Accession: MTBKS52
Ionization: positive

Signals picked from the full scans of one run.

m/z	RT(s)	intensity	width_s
659.635	971	2.1e1	3
509.494	971	2.0e1	6
610.627	971	6.4e1	22
540.549	971	6.3e1	10
567.576	971	4.9e1	4
638.661	971	4.5e1	18
563.541	971	3.7e1	8
643.594	971	1.8e1	4
497.500	971	1.7e1	3
319.305	972	6.4e1	3
512.523	972	5.1e1	12
565.562	972	4.3e1	6
637.639	972	4.1e1	7
591.572	972	3.9e1	8
600.414	972	3.5e1	5
645.632	972	2.8e1	4
728.708	972	1.8e1	5
548.523	972	6.7e1	6
605.583	972	4.7e1	4
599.420	972	4.6e1	6
310.310	972	3.7e1	7
182.965	972	3.2e1	5
623.630	972	3.2e1	6
672.655	972	2.8e1	3
640.585	972	2.2e1	5
498.909	972	2.0e1	5
670.634	973	3.4e1	2
652.679	973	2.9e1	3
686.656	973	2.6e1	3
441.318	973	2.2e1	5
492.452	973	2.1e1	6
714.687	973	2.1e1	9
498.893	973	1.9e1	4
574.534	973	6.2e1	9
243.890	973	2.2e1	9
661.652	973	2.2e1	7
698.670	973	1.8e1	6
587.520	973	1.8e1	4
608.621	974	7.9e1	7
602.561	974	6.9e1	6
646.624	974	5.7e1	4
625.634	974	3.4e1	6
223.988	974	2.3e1	7
362.924	974	2.1e1	4
596.612	974	7.1e1	27
526.536	974	5.7e1	12
140.999	974	3.3e1	3
680.724	974	2.3e1	5
562.849	974	1.8e1	4
184.987	975	6.1e1	9
650.660	975	6.0e1	10
644.619	975	5.4e1	19
146.982	975	5.2e1	18
614.557	975	4.5e1	7
547.512	975	2.6e1	6
145.957	975	2.5e1	8
510.496	975	5.4e1	7
572.521	975	3.5e1	9
540.355	975	2.8e1	3
647.636	975	2.7e1	5
675.663	975	2.4e1	6
679.715	975	2.0e1	4
643.586	975	1.9e1	4
612.541	976	2.1e1	4
634.885	976	1.8e1	6
694.648	976	1.7e1	4
143.959	976	5.3e1	8
672.641	976	4.5e1	9
609.617	976	3.5e1	5
570.600	976	3.0e1	4
494.469	976	3.0e1	9
518.472	976	3.0e1	9
186.985	976	2.7e1	2
651.653	976	2.2e1	5
554.568	977	7.8e1	21
579.569	977	5.2e1	15
577.552	977	4.1e1	12
537.530	977	3.1e1	3
182.967	977	2.9e1	5
626.574	977	2.4e1	4
518.338	977	2.3e1	4
601.545	977	2.2e1	4
129.988	977	2.2e1	7
567.578	978	5.2e1	3
569.587	978	4.6e1	5
430.917	978	4.2e1	5
586.532	978	3.9e1	11
690.696	978	3.1e1	6
535.501	978	2.5e1	5
103.960	978	2.4e1	4
673.628	978	1.9e1	4
397.288	978	1.7e1	4
646.635	978	7.1e1	5
662.661	978	5.3e1	27
498.893	978	3.3e1	5
575.533	978	3.3e1	4
434.328	978	3.0e1	3
533.482	978	2.2e1	14
636.647	979	6.0e1	6
560.518	979	5.0e1	9
520.480	979	4.6e1	6
513.521	979	2.9e1	3
566.892	979	2.3e1	3
573.530	979	1.7e1	4
602.569	979	5.6e1	5
534.507	979	5.2e1	9
603.567	979	3.5e1	8
692.704	979	3.1e1	9
704.701	979	3.0e1	4
700.684	979	2.0e1	3
548.523	980	6.2e1	4
498.504	980	3.9e1	9
563.533	980	3.5e1	5
496.338	980	2.7e1	5
186.982	980	2.0e1	2
607.301	980	7.3e1	3
658.631	980	4.1e1	6
676.670	980	3.9e1	5
635.623	980	3.7e1	5
538.529	981	6.5e1	4
574.539	981	5.3e1	14
143.963	981	5.3e1	2
688.681	981	3.2e1	10
649.661	981	3.0e1	6
558.504	981	2.2e1	4
468.461	981	2.1e1	5
186.147	981	1.8e1	7
157.085	981	7.0e1	48
581.592	981	5.3e1	4
614.567	981	4.5e1	9
584.604	981	2.4e1	4
111.521	981	2.3e1	9
474.813	981	2.3e1	4
657.625	981	1.9e1	5
588.550	982	7.5e1	15
646.619	982	6.4e1	4
548.512	982	6.1e1	3
616.576	982	5.9e1	14
602.559	982	5.6e1	3
624.640	982	5.1e1	3
523.504	982	2.3e1	3
671.627	982	2.3e1	6
541.546	982	2.2e1	5
702.859	982	1.9e1	6
707.490	982	1.7e1	8
618.599	982	8.1e1	26
648.645	982	6.3e1	29
650.664	982	5.0e1	5
512.521	982	5.0e1	8
452.309	982	3.2e1	2
143.069	982	2.7e1	14
673.655	982	2.5e1	4
514.538	982	2.2e1	4
634.633	983	6.8e1	10
524.518	983	6.6e1	24
605.583	983	4.4e1	9
551.538	983	4.1e1	15
881.619	983	2.8e1	4
639.656	983	2.4e1	8
631.608	983	3.4e1	6
575.415	983	1.8e1	4
596.607	984	7.0e1	8
644.622	984	5.2e1	13
609.611	984	5.0e1	10
660.645	984	4.8e1	17
597.624	984	3.5e1	4
637.672	984	2.4e1	3
313.232	984	2.2e1	9
549.522	984	1.9e1	5
393.306	984	1.9e1	6
682.624	984	1.8e1	3
604.578	984	8.4e1	12
540.552	984	6.3e1	15
406.327	984	5.9e1	5
837.598	984	5.2e1	6
525.527	984	2.9e1	4
610.618	985	5.5e1	5
646.640	985	5.5e1	5
690.686	985	3.1e1	3
480.458	985	2.2e1	3
689.687	985	2.1e1	4
500.525	985	1.8e1	8
550.534	985	7.8e1	5
582.600	985	7.4e1	5
602.575	985	6.2e1	4
338.354	985	2.4e1	4
575.533	985	2.1e1	3
105.953	986	1.8e1	8
596.616	986	6.9e1	11
522.509	986	5.1e1	3
506.472	986	3.1e1	9
457.350	986	1.9e1	8
581.589	987	4.8e1	6
628.579	987	4.3e1	4
143.962	987	3.9e1	8
794.561	987	3.3e1	5
678.695	987	2.9e1	3
686.656	987	2.8e1	5
541.554	987	2.4e1	3
471.332	987	2.0e1	5
